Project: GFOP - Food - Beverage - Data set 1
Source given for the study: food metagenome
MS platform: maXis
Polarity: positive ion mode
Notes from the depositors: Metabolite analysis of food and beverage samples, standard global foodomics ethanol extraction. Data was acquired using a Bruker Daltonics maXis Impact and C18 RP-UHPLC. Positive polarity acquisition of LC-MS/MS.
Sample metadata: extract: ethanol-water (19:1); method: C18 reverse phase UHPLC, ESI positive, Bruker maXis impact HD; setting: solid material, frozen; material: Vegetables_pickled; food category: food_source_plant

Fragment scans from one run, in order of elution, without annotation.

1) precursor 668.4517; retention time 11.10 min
-----
m/z 668.4506 (I 100.0)
m/z 284.8140 (I 5.7)
m/z 622.0382 (I 5.0)
-----

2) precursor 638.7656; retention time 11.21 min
-----
m/z 638.7653 (I 100.0)
m/z 635.4216 (I 9.6)
m/z 635.6707 (I 6.5)
m/z 365.1050 (I 6.2)
-----

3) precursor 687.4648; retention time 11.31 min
-----
m/z 687.4641 (I 100.0)
m/z 685.4443 (I 14.1)
m/z 190.9044 (I 7.7)
m/z 685.6226 (I 6.4)
-----

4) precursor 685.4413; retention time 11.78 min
-----
m/z 685.4407 (I 100.0)
m/z 683.4429 (I 2.0)
m/z 682.4578 (I 1.7)
m/z 663.1406 (I 1.5)
m/z 665.4737 (I 1.3)
m/z 682.1372 (I 1.3)
-----

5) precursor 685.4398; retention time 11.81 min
-----
m/z 685.4399 (I 100.0)
m/z 683.4316 (I 0.5)
-----

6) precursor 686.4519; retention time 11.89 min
-----
m/z 686.4538 (I 100.0)
m/z 671.1274 (I 6.7)
m/z 682.8021 (I 5.1)
m/z 670.7856 (I 4.7)
-----

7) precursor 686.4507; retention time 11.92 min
-----
m/z 686.4523 (I 100.0)
m/z 670.7938 (I 8.6)
m/z 682.7939 (I 8.0)
m/z 671.4540 (I 5.7)
m/z 683.4470 (I 5.3)
-----
